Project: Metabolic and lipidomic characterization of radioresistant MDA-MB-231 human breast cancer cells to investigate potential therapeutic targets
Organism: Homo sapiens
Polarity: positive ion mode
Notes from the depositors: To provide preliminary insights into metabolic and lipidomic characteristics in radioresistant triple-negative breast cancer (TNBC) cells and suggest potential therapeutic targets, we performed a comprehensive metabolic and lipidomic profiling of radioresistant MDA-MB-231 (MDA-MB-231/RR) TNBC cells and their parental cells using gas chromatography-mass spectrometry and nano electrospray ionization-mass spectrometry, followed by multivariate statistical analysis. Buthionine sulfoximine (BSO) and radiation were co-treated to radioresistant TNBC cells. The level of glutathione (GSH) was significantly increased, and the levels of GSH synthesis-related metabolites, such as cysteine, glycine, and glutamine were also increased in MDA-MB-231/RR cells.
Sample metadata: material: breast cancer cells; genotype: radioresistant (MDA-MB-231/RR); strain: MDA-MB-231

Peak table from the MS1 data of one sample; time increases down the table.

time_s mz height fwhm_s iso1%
23 607.3 2.3e4 7 -
23 1020.3 1.8e4 1 -
23 614.4 1.7e4 3 -
23 563.1 3.0e4 6 -
23 747.5 2.6e4 2 -
23 814.7 2.5e4 5 -
23 806.4 2.5e4 5 66
23 564.1 2.0e4 9 -
23 1037.5 2.0e4 9 -
23 822.3 1.9e4 4 -
23 792.6 1.8e4 4 72
23 675.8 1.6e4 3 -
24 896.1 2.6e4 2 -
24 776.3 2.1e4 8 -
24 640.8 1.8e4 9 -
24 590.8 1.8e4 6 -
24 703.8 1.7e4 1 -
24 687.0 1.7e4 4 -
24 759.0 2.5e4 1 -
24 817.5 2.3e4 6 -
24 843.1 1.9e4 1 -
24 592.0 1.7e4 2 -
24 594.1 2.3e4 6 -
24 783.5 2.1e4 7 -
24 797.5 2.1e4 6 -
24 821.2 2.0e4 9 -
24 676.2 1.9e4 5 -
24 798.6 1.9e4 1 -
24 986.4 1.7e4 1 -
24 592.7 3.2e4 9 -
24 578.6 3.1e4 21 -
24 797.0 2.1e4 7 -
24 625.3 2.1e4 6 -
24 750.1 1.9e4 4 -
24 735.4 1.9e4 9 -
24 631.2 1.7e4 1 -
24 733.5 3.3e4 8 -
24 611.0 3.1e4 4 -
24 748.3 2.3e4 5 62
24 578.0 2.1e4 9 -
24 590.9 2.0e4 6 -
24 896.2 2.0e4 2 -
24 830.5 1.8e4 7 -
24 639.1 1.7e4 4 -
24 609.1 2.6e4 3 -
24 704.4 2.0e4 7 -
24 1042.6 1.8e4 1 -
24 730.5 1.7e4 6 -
24 1169.5 1.7e4 2 -
24 705.6 1.6e4 4 -
24 774.5 2.5e4 2 -
24 810.7 2.1e4 4 -
24 703.4 2.1e4 6 -
24 834.5 2.0e4 15 -
24 575.7 1.8e4 3 -
24 1015.4 1.7e4 4 -
24 985.1 2.8e4 9 -
24 808.4 2.6e4 8 -
24 731.4 1.8e4 3 -
24 754.6 1.7e4 1 51
25 746.5 3.3e4 8 -
25 768.3 2.8e4 4 -
25 796.3 1.8e4 11 -
25 595.6 1.8e4 5 -
25 903.7 1.7e4 4 -
25 808.6 2.3e4 6 -
25 608.4 2.3e4 5 -
25 1034.7 2.2e4 7 -
25 684.0 2.1e4 8 55
25 776.0 1.8e4 6 -
25 811.8 1.7e4 3 -
25 707.5 1.7e4 4 -
25 763.4 2.2e4 7 -
25 814.8 2.2e4 1 -
25 894.7 2.0e4 11 -
25 508.8 2.0e4 2 -
25 703.6 1.9e4 1 -
25 1056.3 1.9e4 2 -
25 791.3 1.8e4 8 -
25 896.9 2.2e4 2 -
25 579.4 2.0e4 11 -
25 628.4 1.7e4 3 -
25 780.5 1.6e4 4 -
25 775.0 2.3e4 7 -
25 718.8 1.8e4 1 -
25 985.4 2.3e4 2 -
25 744.4 2.3e4 6 -
25 718.6 2.0e4 3 -
25 606.8 1.9e4 7 -
25 641.1 1.7e4 1 -
25 823.3 1.6e4 3 -
25 563.3 2.7e4 3 -
25 610.0 2.3e4 13 -
25 706.4 2.1e4 5 -
25 744.6 2.1e4 3 -
25 784.1 2.0e4 1 -
25 1039.4 1.8e4 14 68
25 836.4 1.7e4 3 -
25 733.8 2.6e4 2 -
25 1037.8 2.5e4 2 -
25 721.4 2.3e4 7 50
25 777.2 2.2e4 1 -
25 577.2 2.0e4 1 -
26 585.1 2.6e4 8 41
26 614.7 1.8e4 1 -
26 595.2 2.6e4 2 -
26 823.9 2.2e4 4 -
26 824.9 2.0e4 10 -
26 1169.3 1.9e4 13 -
26 831.7 1.9e4 12 -
26 819.9 3.2e4 11 -
26 615.0 2.1e4 5 -
26 1034.9 2.1e4 10 -
26 615.0 2.1e4 13 -
26 770.6 1.8e4 1 -
26 778.1 1.7e4 3 -
26 750.3 1.7e4 4 -
26 909.7 1.7e4 1 -
26 985.3 2.3e4 9 -
26 606.5 1.8e4 3 -
26 748.4 2.3e4 7 -
26 784.2 2.3e4 2 -
26 822.7 2.2e4 13 -
26 533.2 1.9e4 2 -
26 1033.2 1.9e4 9 97
26 684.9 1.9e4 1 -
26 564.1 1.8e4 8 -
26 1069.2 1.6e4 3 -
26 810.7 2.6e4 1 74
26 612.1 2.1e4 7 -
26 577.6 2.0e4 12 -
26 816.1 2.0e4 4 -
26 796.7 1.9e4 3 -
26 823.4 1.9e4 7 -
26 762.5 2.9e4 4 -
26 608.7 2.7e4 5 -
26 758.0 2.6e4 3 -
26 585.0 2.4e4 5 -
26 895.4 2.3e4 7 -
26 985.8 2.1e4 3 -
26 809.7 2.0e4 7 -
26 504.6 2.0e4 5 -
26 777.2 1.9e4 3 -
26 828.5 1.8e4 22 -
26 703.4 2.2e4 5 -
27 816.7 2.7e4 15 -
27 782.3 2.3e4 2 71
27 706.7 2.1e4 8 -
27 675.9 1.7e4 1 -
27 790.3 2.3e4 2 -
27 775.5 2.1e4 4 -
27 769.5 2.1e4 2 -
27 824.3 1.7e4 3 -
27 624.1 1.7e4 1 -
27 685.4 1.7e4 2 -
27 1008.5 1.7e4 1 -
27 762.6 3.1e4 5 57
27 610.8 3.0e4 10 -
27 774.8 2.4e4 17 -
27 1036.1 2.2e4 5 -
27 1168.3 2.2e4 6 -
27 987.4 1.9e4 2 -
27 707.1 1.8e4 2 -
27 641.0 1.8e4 3 -
27 668.2 1.7e4 3 -
27 1014.2 2.7e4 8 -
27 806.4 2.2e4 4 -
27 895.4 2.2e4 8 -
27 1155.6 1.7e4 2 -
27 822.6 1.7e4 4 -
27 642.8 1.7e4 2 -
27 718.4 2.4e4 6 -
27 1036.2 2.3e4 11 -
27 772.4 2.1e4 1 -
27 706.4 2.1e4 5 -
27 480.7 2.1e4 8 -
27 824.7 2.0e4 3 -
27 579.7 1.9e4 5 -
27 833.2 1.9e4 6 -
27 794.3 1.9e4 9 76
27 780.3 1.7e4 11 -
27 812.5 1.7e4 7 -
27 1047.1 1.7e4 1 -
27 809.4 2.4e4 2 -
27 770.4 2.0e4 9 -
27 794.5 2.0e4 6 72
27 799.3 1.8e4 6 -
27 563.9 1.7e4 1 -
27 806.6 1.7e4 10 -
27 827.3 1.7e4 4 68
27 1169.8 1.7e4 1 -
27 624.1 1.6e4 2 -
27 733.4 3.1e4 1 -
27 790.1 2.7e4 5 70
27 1009.7 2.6e4 3 -
27 833.9 2.4e4 6 -
27 814.4 2.0e4 2 -
27 504.5 1.9e4 3 -
27 1019.3 1.7e4 2 68
27 622.8 1.7e4 9 -
